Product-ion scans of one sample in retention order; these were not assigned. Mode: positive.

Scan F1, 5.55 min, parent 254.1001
ProductMz = 87.0474, 110.1029, 111.1149, 119.0818, 121.1057, 123.0782, 125.1334, 133.0998, 138.1326, 139.1110, 155.1429, 156.1424, 159.0774, 161.0972, 172.1007, 173.0874, 177.1502, 184.0777, 186.1170, 195.0829, 195.1745, 197.1207, 201.0251, 207.0737, 209.1845, 210.0278, 211.0894, 214.1214, 217.2014, 219.1335, 223.2551, 235.1240, 235.1689, 235.2033, 249.1044, 254.0977
Abundance = 27, 22, 25, 28, 37, 21, 26, 29, 24, 21, 20, 20, 24, 30, 95, 22, 25, 28, 39, 25, 20, 24, 29, 21, 23, 19, 27, 25, 28, 27, 20, 20, 54, 28, 23, 100

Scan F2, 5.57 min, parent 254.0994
ProductMz = 85.1108, 87.0511, 95.0835, 105.0678, 111.0792, 113.0025, 113.0955, 122.1031, 127.0756, 137.0575, 137.1320, 143.1089, 149.1331, 161.1224, 162.1384, 165.0907, 167.0700, 172.0969, 177.0523, 179.1030, 181.0504, 193.0860, 193.1081, 195.0938, 195.1412, 201.1632, 205.1955, 210.0825, 218.1517, 219.1776, 220.2149, 227.0703, 239.1620, 239.7896, 244.1529, 254.0982
Abundance = 14, 23, 20, 15, 18, 16, 17, 10, 11, 13, 17, 15, 23, 20, 16, 18, 23, 34, 15, 16, 13, 23, 19, 17, 19, 15, 19, 25, 10, 20, 17, 17, 18, 9, 16, 100

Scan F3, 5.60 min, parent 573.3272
ProductMz = 97.1044, 111.0772, 155.1092, 157.0903, 157.1252, 158.1136, 171.1001, 172.1067, 177.1344, 195.1496, 203.1107, 213.1092, 227.1308, 241.1553, 245.1439, 274.1892, 304.1341, 343.2157, 347.1382, 385.2216, 397.2156, 401.2168, 413.1792, 414.3559, 415.2332, 473.3660, 475.2364, 503.3374, 537.3156, 538.1370, 555.3185, 556.3223, 557.3167, 571.3188, 571.3616, 573.3231
Abundance = 37, 31, 30, 33, 30, 34, 31, 30, 40, 36, 31, 63, 92, 36, 39, 30, 33, 42, 30, 78, 55, 60, 31, 30, 100, 30, 30, 32, 32, 30, 90, 64, 40, 39, 43, 55

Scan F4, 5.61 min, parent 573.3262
ProductMz = 93.0705, 125.0645, 125.0961, 127.1137, 133.1043, 136.1212, 143.1059, 149.0977, 156.0381, 165.1009, 171.0989, 185.1213, 195.1162, 196.0754, 213.1149, 215.1270, 223.1303, 227.1260, 245.1490, 367.2167, 381.2309, 383.2028, 383.2198, 385.2227, 391.2251, 399.2447, 401.2098, 415.2356, 417.2315, 460.2187, 518.3533, 537.3095, 537.7910, 555.3205, 556.3167, 571.3515
Abundance = 31, 28, 33, 33, 28, 28, 37, 26, 29, 34, 75, 27, 26, 29, 44, 45, 25, 68, 27, 31, 40, 26, 37, 60, 26, 52, 29, 100, 25, 26, 30, 35, 26, 73, 63, 44

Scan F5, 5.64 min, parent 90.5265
ProductMz = 79.0193, 85.2924, 88.0269
Abundance = 62, 15, 100

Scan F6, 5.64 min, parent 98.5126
ProductMz = 87.0047, 87.5080, 95.9519, 98.5133
Abundance = 48, 44, 29, 100

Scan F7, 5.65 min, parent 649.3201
ProductMz = 95.0885, 97.1063, 99.0494, 133.0653, 165.1289, 176.1197, 189.1313, 195.0689, 199.0344, 233.1163, 235.0934, 249.1083, 280.1464, 287.1135, 322.1045, 335.1846, 335.2183, 337.1034, 365.1598, 369.2282, 388.1902, 405.2605, 410.1859, 419.6982, 423.1958, 427.2233, 429.2495, 431.1793, 437.2080, 546.0561, 576.4308, 631.2875, 646.3320, 647.3374, 647.4043, 649.3167
Abundance = 11, 11, 13, 11, 10, 11, 12, 12, 15, 12, 11, 17, 11, 10, 12, 16, 12, 14, 16, 17, 12, 13, 10, 11, 15, 12, 10, 11, 11, 14, 12, 11, 12, 24, 17, 100

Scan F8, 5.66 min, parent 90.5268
ProductMz = 79.0176, 88.0240
Abundance = 100, 85

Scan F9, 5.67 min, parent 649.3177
ProductMz = 95.0505, 99.0446, 107.0899, 128.1243, 143.0304, 154.0231, 157.0977, 159.1225, 165.1187, 199.1466, 207.0764, 207.1403, 209.1248, 227.1284, 230.1633, 250.1188, 251.1203, 298.2240, 304.2379, 337.1267, 338.1225, 343.1454, 393.2072, 419.2717, 423.3185, 471.2832, 477.3576, 489.3198, 631.3146, 631.3753, 645.3941, 646.3704, 646.4083, 647.3396, 647.3710, 649.3170
Abundance = 13, 11, 13, 13, 12, 11, 12, 18, 13, 12, 11, 20, 12, 14, 12, 14, 12, 11, 11, 13, 14, 11, 11, 12, 11, 14, 12, 11, 11, 15, 11, 12, 14, 21, 40, 100

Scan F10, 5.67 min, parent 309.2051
ProductMz = 95.0524, 95.0854, 97.0984, 102.0676, 108.0433, 119.0817, 121.0968, 126.9815, 131.0913, 135.1187, 139.1484, 149.1355, 163.0687, 168.1365, 179.0351, 191.1736, 195.0412, 201.1434, 209.1499, 217.0929, 220.1115, 247.1190, 249.1388, 249.1984, 269.1821, 280.2296, 281.1488, 282.1631, 287.1708, 288.2060, 291.1984, 292.2325, 293.2063, 307.1817, 307.2450, 309.2036
Abundance = 55, 37, 37, 37, 33, 31, 31, 31, 49, 37, 34, 43, 33, 31, 31, 34, 34, 40, 33, 39, 37, 35, 33, 36, 42, 48, 36, 31, 33, 34, 86, 37, 33, 31, 31, 100

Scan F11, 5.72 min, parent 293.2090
ProductMz = 109.1060, 117.0707, 124.1144, 127.0801, 134.0970, 135.0888, 150.1302, 151.0768, 167.1071, 167.1380, 172.0960, 176.1119, 179.1030, 183.0326, 201.1407, 202.1542, 205.1927, 210.0567, 214.1447, 222.1219, 225.0827, 229.0880, 232.1704, 237.1219, 237.2230, 248.1703, 257.1761, 259.2034, 264.1634, 271.0774, 273.1401, 275.1977, 277.1950, 277.2625, 280.1432, 293.2126
Abundance = 19, 23, 19, 21, 26, 21, 16, 17, 21, 16, 21, 23, 20, 26, 16, 20, 18, 26, 16, 18, 20, 46, 17, 17, 22, 25, 21, 16, 17, 24, 19, 34, 17, 21, 20, 100

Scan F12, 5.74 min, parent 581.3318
ProductMz = 83.0492, 101.0605, 141.1017, 149.1017, 171.1156, 172.0903, 178.1359, 209.1558, 218.1107, 219.1071, 227.1291, 233.1560, 252.1432, 263.1370, 265.1401, 267.1643, 272.2538, 281.1360, 281.2090, 290.2212, 311.1286, 336.2756, 371.2446, 388.1955, 419.2548, 421.2465, 441.2525, 455.2260, 507.1670, 528.3040, 543.3655, 563.4086, 567.3225, 578.3546, 579.3468, 581.3291
Abundance = 11, 19, 11, 11, 9, 10, 10, 9, 9, 10, 10, 9, 11, 9, 14, 11, 11, 9, 9, 10, 10, 9, 10, 12, 10, 12, 10, 10, 12, 10, 16, 9, 11, 23, 35, 100

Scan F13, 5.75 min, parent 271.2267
ProductMz = 83.0909, 95.0835, 109.0956, 111.0814, 111.1212, 114.0659, 121.1079, 123.1158, 125.0934, 125.1312, 127.1138, 128.0816, 133.0998, 134.1040, 139.1133, 142.1285, 147.1202, 155.0997, 170.1767, 173.0570, 179.1430, 217.1939, 224.1710, 225.1602, 235.1363, 235.2092, 236.2173, 241.0751, 242.1443, 252.2015, 253.1875, 253.2191, 254.2261, 255.1017, 255.2256, 269.1726
Abundance = 50, 100, 52, 70, 63, 61, 46, 58, 55, 59, 69, 75, 55, 44, 51, 42, 48, 47, 56, 48, 44, 45, 53, 47, 57, 99, 50, 70, 42, 43, 72, 45, 51, 61, 48, 48

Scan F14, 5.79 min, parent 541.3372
ProductMz = 95.0525, 97.1063, 107.0846, 109.0686, 119.0926, 125.0690, 127.0814, 134.1062, 141.0993, 143.1093, 147.1183, 155.1058, 171.1043, 189.0978, 191.0720, 203.1135, 209.1247, 225.1334, 227.1286, 240.1653, 249.1139, 279.1563, 285.2419, 293.2090, 353.2258, 367.2448, 369.2151, 369.3240, 370.2276, 399.2316, 400.2339, 498.9937, 507.4956, 510.0061, 524.3284, 541.3338
Abundance = 25, 26, 26, 26, 29, 33, 30, 27, 31, 36, 28, 54, 62, 25, 28, 26, 28, 33, 100, 28, 32, 26, 27, 50, 33, 28, 49, 27, 29, 50, 33, 26, 46, 50, 27, 66

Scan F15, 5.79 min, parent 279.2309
ProductMz = 85.0650, 93.0686, 95.0873, 97.1004, 105.0719, 107.0854, 108.0929, 112.0851, 114.0893, 121.1035, 125.1357, 140.1163, 143.1280, 147.1111, 149.0277, 149.1318, 151.1117, 153.0921, 156.1359, 163.1044, 169.1616, 177.1221, 196.1673, 201.1613, 203.1815, 204.1859, 205.0874, 223.1185, 226.0919, 235.1729, 236.1189, 243.2151, 245.2258, 261.2233, 263.2363, 279.2346
Abundance = 46, 61, 46, 45, 44, 81, 63, 51, 50, 72, 54, 44, 51, 51, 51, 80, 55, 50, 42, 47, 62, 52, 63, 50, 100, 45, 54, 55, 43, 44, 49, 75, 52, 45, 61, 65

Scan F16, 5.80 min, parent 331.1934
ProductMz = 99.0844, 109.1018, 111.1159, 119.0883, 120.0883, 121.1035, 122.0877, 122.1031, 131.0925, 139.1485, 144.0856, 151.0985, 153.0896, 156.0927, 163.1221, 197.1263, 203.1815, 206.0850, 209.1126, 231.1084, 256.2364, 259.2251, 265.2177, 266.2126, 271.1952, 272.1782, 277.2094, 297.2465, 301.1287, 301.2046, 308.6717, 311.1430, 313.1809, 314.1233, 315.1953, 331.1976
Abundance = 35, 29, 33, 33, 32, 31, 36, 27, 38, 27, 33, 35, 26, 30, 29, 27, 33, 27, 33, 62, 28, 34, 28, 27, 30, 32, 28, 36, 34, 37, 42, 34, 100, 40, 28, 78

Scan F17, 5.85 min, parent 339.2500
ProductMz = 111.0456, 123.1178, 128.0815, 145.1015, 146.0682, 149.0991, 149.1282, 151.1158, 154.9942, 167.1147, 181.1627, 184.0694, 193.1301, 194.1620, 195.1049, 202.1116, 204.1033, 209.1127, 209.1930, 215.0939, 215.1348, 221.1509, 229.1494, 239.2387, 251.2014, 262.1669, 263.0818, 278.1833, 282.0662, 303.2331, 320.1877, 321.2531, 323.2185, 337.2307, 337.2895, 339.2511
Abundance = 20, 38, 28, 20, 23, 16, 22, 17, 17, 18, 23, 15, 18, 19, 22, 19, 16, 20, 22, 21, 18, 24, 20, 21, 19, 16, 20, 21, 15, 43, 20, 37, 19, 27, 16, 100

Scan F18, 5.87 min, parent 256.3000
ProductMz = 83.0509, 85.1020, 89.0639, 95.0892, 97.1082, 101.0618, 103.0701, 107.0886, 109.0997, 111.0791, 112.1166, 121.1078, 122.1052, 123.1179, 133.1042, 137.0970, 137.1331, 141.1260, 141.1630, 143.1077, 149.1379, 161.1375, 163.1525, 164.1621, 174.0914, 191.1798, 193.1909, 202.1342, 203.1796, 204.1839, 213.1740, 221.1213, 221.1568, 222.1068, 239.1978, 256.2989
Abundance = 5, 7, 5, 4, 8, 8, 5, 5, 8, 6, 5, 7, 5, 5, 11, 5, 5, 12, 4, 4, 5, 6, 7, 6, 5, 4, 8, 6, 5, 6, 6, 7, 6, 4, 5, 100

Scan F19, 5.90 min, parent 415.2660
ProductMz = 92.0549, 97.0279, 101.0638, 129.0508, 131.0845, 141.1017, 158.0810, 209.1759, 215.1757, 225.1094, 227.1423, 237.1770, 243.1785, 251.1858, 275.1809, 276.2266, 281.1123, 289.1518, 293.2124, 299.1862, 300.2944, 305.1472, 332.2886, 336.1661, 349.2525, 351.2355, 351.2728, 354.2556, 377.3055, 396.3145, 397.3092, 398.3151, 399.2691, 406.1857, 413.3142, 415.2678
Abundance = 11, 11, 12, 11, 10, 12, 11, 11, 12, 10, 12, 11, 20, 10, 12, 11, 12, 13, 19, 11, 10, 11, 17, 10, 10, 10, 14, 11, 10, 20, 14, 12, 17, 12, 11, 100

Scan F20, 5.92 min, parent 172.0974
ProductMz = 87.0455, 96.0533, 99.0435, 125.0601, 143.0804, 153.0896, 155.1082, 156.0580
Abundance = 93, 95, 67, 100, 78, 83, 98, 100

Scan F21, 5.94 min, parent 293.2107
ProductMz = 81.0719, 87.0548, 91.0543, 93.0666, 95.0486, 109.1014, 127.0734, 127.1182, 136.0888, 146.1019, 147.1129, 150.1020, 151.1134, 161.0568, 161.0947, 163.1500, 165.1341, 170.1299, 171.1011, 181.1227, 184.1019, 193.1192, 202.1033, 232.1280, 233.0861, 239.1497, 247.1910, 248.2110, 263.0853, 264.1956, 270.1224, 273.2222, 275.1565, 284.2039, 291.1599, 293.2139
Abundance = 13, 13, 16, 14, 12, 14, 12, 16, 16, 16, 12, 21, 20, 16, 29, 12, 18, 16, 12, 12, 13, 16, 15, 16, 18, 18, 16, 15, 13, 13, 19, 13, 13, 15, 14, 100

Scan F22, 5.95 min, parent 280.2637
ProductMz = 81.0713, 83.0473, 95.0853, 109.1014, 112.9919, 119.0862, 121.0357, 123.1176, 135.1165, 137.0948, 141.1300, 147.1190, 149.0225, 151.0963, 151.1208, 154.0997, 163.1456, 167.1113, 167.1790, 173.0753, 179.1456, 180.1794, 182.0844, 205.0853, 219.1835, 219.2100, 243.1196, 243.2095, 261.1927, 261.2224, 262.1510, 263.2014, 263.2415, 264.2377, 265.2598, 280.2663
Abundance = 54, 30, 40, 66, 46, 28, 39, 64, 28, 27, 32, 30, 100, 31, 40, 36, 38, 40, 28, 29, 32, 28, 34, 80, 45, 32, 30, 34, 35, 35, 28, 38, 29, 32, 29, 54

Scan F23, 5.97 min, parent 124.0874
ProductMz = 123.0429, 123.0914, 123.1179, 124.0379, 124.0876
Abundance = 12, 10, 10, 13, 100

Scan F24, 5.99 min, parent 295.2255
ProductMz = 87.0456, 91.0524, 95.0854, 97.1024, 99.0435, 107.0846, 109.0686, 123.0760, 128.1198, 131.0859, 136.0887, 155.1107, 159.1125, 165.1286, 169.1201, 173.0975, 173.1197, 191.0005, 193.1578, 209.1212, 231.1797, 233.1910, 237.1310, 237.2168, 249.2048, 251.1953, 255.2299, 258.1908, 261.1219, 263.1143, 266.1282, 277.1730, 279.1909, 279.2270, 279.2720, 295.2234
Abundance = 25, 26, 36, 35, 27, 30, 26, 24, 24, 33, 35, 34, 22, 34, 23, 24, 23, 30, 40, 32, 37, 29, 25, 22, 24, 27, 23, 28, 27, 25, 31, 73, 33, 45, 30, 100

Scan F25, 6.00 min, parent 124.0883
ProductMz = 100.0114, 109.0665, 124.0886
Abundance = 13, 16, 100

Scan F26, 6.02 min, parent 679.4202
ProductMz = 85.1071, 127.1182, 133.0837, 159.1225, 167.1107, 184.0722, 223.1600, 224.1381, 231.1576, 260.1270, 264.1891, 275.2039, 311.1926, 325.1516, 335.1535, 335.1891, 367.2065, 369.1405, 375.2155, 419.2464, 421.2352, 433.2435, 443.2464, 449.1928, 468.2568, 475.2474, 477.2922, 489.3477, 491.3144, 565.7371, 629.4209, 641.4157, 659.4294, 676.3740, 677.3560, 679.4170
Abundance = 8, 10, 9, 8, 8, 8, 8, 9, 8, 9, 9, 8, 8, 8, 9, 8, 9, 8, 9, 9, 8, 13, 8, 8, 12, 9, 17, 9, 13, 9, 8, 17, 14, 11, 16, 100

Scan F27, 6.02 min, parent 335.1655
ProductMz = 90.0686, 95.0893, 100.0869, 121.1010, 123.1135, 128.1558, 145.1064, 149.0812, 153.1240, 159.1100, 160.1020, 177.1078, 191.9523, 195.1189, 196.1728, 201.1548, 203.1389, 220.1322, 231.1506, 235.0691, 237.1154, 237.1800, 240.1622, 276.1479, 276.2438, 281.1889, 288.1318, 289.1349, 292.2294, 293.2062, 297.1916, 301.1735, 316.1913, 319.2423, 327.2017, 333.2060
Abundance = 64, 89, 62, 82, 80, 50, 65, 92, 50, 73, 59, 78, 59, 51, 49, 54, 72, 61, 92, 54, 58, 68, 76, 82, 53, 69, 47, 53, 72, 69, 97, 73, 54, 51, 78, 100

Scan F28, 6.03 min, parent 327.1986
ProductMz = 81.0718, 83.0836, 91.0535, 99.1227, 105.0760, 114.1360, 123.0849, 125.0994, 133.1113, 135.1165, 137.1344, 138.1349, 139.0782, 139.1438, 147.1153, 155.0513, 167.0711, 171.0154, 199.0429, 205.0561, 209.1592, 211.1109, 214.0720, 214.1156, 237.1464, 255.2065, 261.1156, 269.2126, 270.0670, 285.2740, 309.1936, 311.2233, 311.2724, 325.2162, 325.2782, 327.2029
Abundance = 17, 19, 19, 23, 24, 18, 17, 34, 20, 17, 17, 22, 20, 18, 22, 21, 24, 18, 18, 21, 18, 19, 18, 21, 23, 18, 19, 27, 19, 39, 21, 23, 18, 18, 19, 100

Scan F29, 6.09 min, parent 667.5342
ProductMz = 82.0377, 95.0510, 123.0781, 143.0839, 145.1243, 163.0763, 166.0934, 167.1049, 179.0922, 181.1002, 184.0748, 184.1045, 201.1605, 207.1164, 213.1740, 264.1244, 284.1937, 305.2408, 326.1739, 330.2148, 331.2017, 333.1946, 407.1909, 455.2486, 458.7182, 485.3743, 538.8331, 548.2463, 552.4109, 603.3716, 648.3863, 651.4130, 656.8708, 664.4003, 665.4841, 665.8791
Abundance = 25, 23, 23, 23, 100, 23, 36, 23, 38, 31, 28, 26, 24, 30, 24, 25, 23, 28, 28, 22, 26, 24, 22, 33, 23, 24, 24, 28, 26, 37, 29, 36, 25, 23, 23, 26

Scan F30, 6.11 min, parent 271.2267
ProductMz = 95.0863, 96.0935, 97.0632, 99.0713, 107.0846, 109.1040, 111.1158, 122.1010, 125.0934, 125.1335, 135.1156, 143.1423, 147.1193, 151.1477, 157.0779, 157.1227, 167.0737, 168.9496, 175.1371, 184.0939, 187.1257, 189.1588, 197.8248, 199.1523, 200.1495, 207.2569, 217.1956, 223.2047, 224.2098, 225.2195, 235.2054, 236.2106, 251.1734, 253.2170, 269.2019, 271.2245
Abundance = 16, 29, 20, 20, 17, 34, 32, 21, 15, 17, 20, 16, 16, 18, 17, 20, 15, 20, 19, 16, 16, 15, 24, 20, 16, 19, 19, 15, 21, 27, 29, 15, 15, 17, 16, 100

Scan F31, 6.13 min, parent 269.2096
ProductMz = 95.0836, 96.0901, 97.0996, 100.1109, 109.1034, 119.0862, 121.0117, 124.1215, 127.1116, 134.1110, 141.1254, 142.0788, 149.0969, 159.1177, 161.1352, 169.0997, 183.1377, 191.0530, 194.0128, 199.1553, 207.1483, 207.2227, 212.0844, 217.2002, 223.2028, 224.2084, 232.2161, 233.1470, 233.1895, 235.2057, 248.1204, 250.1600, 251.1983, 253.2174, 263.0759, 269.2088
Abundance = 4, 6, 6, 4, 6, 6, 5, 4, 7, 5, 5, 5, 5, 8, 5, 5, 4, 5, 4, 5, 6, 6, 6, 5, 11, 6, 5, 5, 5, 12, 4, 4, 4, 7, 4, 100

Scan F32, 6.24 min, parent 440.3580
ProductMz = 89.0603, 90.0662, 133.0871, 177.1133, 178.1214, 185.1900, 229.2172, 273.2440, 283.1754, 363.3056, 379.3024, 380.3103, 403.2900, 423.3332, 424.3359, 425.3279, 425.3375, 440.3593
Abundance = 9, 3, 17, 6, 3, 4, 6, 4, 8, 9, 12, 4, 3, 100, 35, 9, 4, 51

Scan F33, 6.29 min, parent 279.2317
ProductMz = 91.0562, 93.0686, 95.0389, 95.0887, 97.1032, 107.0846, 109.1030, 113.0998, 117.0728, 123.0782, 123.1187, 125.0979, 131.0869, 135.1171, 137.1310, 147.1213, 149.0215, 149.0968, 149.1332, 152.1248, 165.1265, 167.1868, 175.1488, 185.1933, 195.1452, 219.2071, 223.1719, 231.1461, 233.2318, 238.1148, 238.2498, 245.8582, 261.2152, 263.2379, 273.1335, 279.2295
Abundance = 37, 34, 37, 100, 40, 31, 31, 32, 36, 33, 68, 39, 56, 37, 32, 35, 35, 68, 36, 34, 49, 38, 37, 37, 36, 32, 32, 41, 34, 38, 37, 33, 42, 60, 34, 87

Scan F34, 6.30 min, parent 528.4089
ProductMz = 95.0868, 131.0937, 133.0891, 133.1090, 139.0744, 142.0526, 142.0976, 144.0904, 165.1667, 183.1026, 194.1649, 217.1428, 227.1273, 237.9982, 245.1459, 265.1456, 289.2398, 298.1830, 299.2587, 307.2114, 329.1862, 331.1187, 362.3050, 368.2054, 383.1536, 390.6985, 394.3654, 421.1700, 446.2778, 450.2511, 491.3214, 508.3554, 509.3432, 511.3849, 513.3870, 528.4042
Abundance = 51, 45, 86, 55, 69, 55, 42, 49, 52, 47, 48, 45, 49, 42, 47, 44, 47, 51, 43, 46, 64, 41, 42, 66, 77, 50, 41, 41, 42, 45, 41, 47, 81, 97, 70, 100

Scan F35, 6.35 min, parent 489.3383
ProductMz = 97.1026, 107.0886, 113.0955, 123.1146, 125.0622, 129.0903, 133.0699, 133.0872, 133.9267, 149.0918, 172.0932, 201.1490, 217.1497, 225.1511, 231.1808, 279.2088, 291.0140, 301.0975, 365.1435, 366.1430, 376.3175, 383.1573, 384.1589, 401.1679, 401.2962, 402.1696, 407.3367, 409.3489, 419.1768, 424.1835, 425.1896, 442.1984, 457.3571, 487.2463, 487.3424, 489.3369
Abundance = 6, 7, 6, 6, 6, 6, 7, 7, 6, 6, 6, 6, 6, 6, 6, 10, 7, 6, 42, 9, 6, 14, 8, 40, 6, 9, 32, 7, 21, 22, 6, 12, 6, 6, 13, 100

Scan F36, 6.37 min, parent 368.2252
ProductMz = 89.0621, 91.0543, 95.0874, 104.0595, 105.0690, 117.0685, 131.0823, 149.0627, 159.1150, 163.1469, 171.0094, 185.0267, 187.0242, 195.0579, 213.0612, 233.2014, 267.2158, 272.1323, 285.1430, 315.1459, 317.2245, 327.1978, 328.2036, 329.1717, 329.2007, 336.1952, 337.3006, 339.6927, 345.2085, 346.2118, 347.2269, 351.2863, 353.2627, 357.1920, 359.1936, 366.1483
Abundance = 11, 53, 11, 10, 10, 11, 10, 11, 11, 9, 30, 40, 18, 9, 21, 11, 10, 9, 14, 11, 11, 100, 28, 10, 10, 11, 10, 11, 41, 18, 11, 14, 14, 9, 10, 11

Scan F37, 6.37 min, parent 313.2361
ProductMz = 79.0529, 86.0690, 99.1187, 107.0866, 111.0792, 121.0663, 133.1020, 134.1062, 155.1454, 161.1300, 165.1290, 178.0854, 183.1429, 199.0653, 209.0896, 211.1673, 237.1831, 249.2267, 251.2088, 251.2343, 256.0423, 268.3023, 269.1366, 275.1677, 277.2115, 278.2497, 279.1923, 279.2434, 294.2925, 295.2231, 296.1689, 296.2225, 307.1717, 311.0969, 311.2904, 313.2348
Abundance = 14, 16, 17, 16, 15, 15, 14, 14, 18, 17, 16, 13, 16, 20, 21, 20, 14, 16, 19, 17, 13, 19, 18, 13, 15, 18, 28, 21, 17, 49, 14, 15, 20, 15, 13, 100

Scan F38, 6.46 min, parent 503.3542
ProductMz = 95.0874, 136.1212, 139.1133, 143.1018, 171.0985, 215.1349, 220.0969, 222.9656, 223.1273, 227.1256, 235.1667, 239.1435, 247.1762, 259.9956, 313.2346, 318.1812, 332.6724, 379.1641, 379.2737, 380.1640, 387.2833, 397.1729, 398.1705, 415.1811, 416.1778, 433.1912, 434.1958, 438.2036, 451.2021, 456.2091, 459.3576, 485.1862, 487.3712, 501.3195, 501.3670, 503.3545
Abundance = 11, 11, 11, 10, 10, 10, 10, 22, 13, 17, 12, 10, 10, 11, 11, 10, 11, 45, 11, 11, 10, 38, 15, 47, 10, 47, 14, 19, 12, 46, 13, 11, 10, 21, 15, 100

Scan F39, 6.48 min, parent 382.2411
ProductMz = 89.0658, 91.0566, 93.0723, 106.0666, 107.0866, 113.0595, 113.1251, 119.0470, 131.0913, 143.1065, 171.0122, 185.0266, 191.1433, 197.0201, 198.0931, 199.0410, 207.1679, 220.1616, 238.1116, 241.2014, 287.1505, 293.1783, 300.1599, 304.1616, 307.2761, 309.2796, 323.2055, 324.3301, 329.2870, 341.2148, 342.2179, 343.2092, 352.7086, 359.2229, 359.3140, 360.2305
Abundance = 5, 18, 7, 5, 5, 6, 5, 6, 5, 6, 7, 9, 6, 5, 8, 12, 5, 5, 6, 5, 5, 5, 5, 5, 5, 5, 7, 15, 7, 100, 34, 8, 5, 96, 6, 23

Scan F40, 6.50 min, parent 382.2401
ProductMz = 89.0659, 91.0543, 92.0559, 98.1021, 99.0851, 105.0712, 107.0928, 117.0792, 123.0231, 129.0667, 139.0219, 154.1022, 171.0123, 173.0073, 185.0272, 199.0436, 222.1159, 242.1956, 274.2616, 281.1523, 299.1711, 302.1161, 323.0258, 323.2097, 324.3267, 329.1753, 341.2144, 342.2168, 342.6707, 345.2848, 345.8539, 359.2257, 360.2271, 361.2277, 365.3054, 382.2400
Abundance = 3, 11, 6, 4, 5, 3, 4, 4, 4, 4, 4, 4, 5, 3, 13, 11, 4, 4, 4, 4, 4, 4, 4, 6, 18, 4, 100, 27, 4, 4, 4, 36, 8, 5, 5, 5

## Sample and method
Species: Homo sapiens
MS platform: maXis
Preparation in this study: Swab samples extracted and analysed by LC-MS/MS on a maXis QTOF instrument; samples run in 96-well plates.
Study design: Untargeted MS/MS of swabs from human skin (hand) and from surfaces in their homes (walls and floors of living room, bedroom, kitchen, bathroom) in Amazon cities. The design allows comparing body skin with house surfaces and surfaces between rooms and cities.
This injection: material: skin of right hand
Data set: Amazon skin and environmental samples
Keywords: Amazon, skin, environment
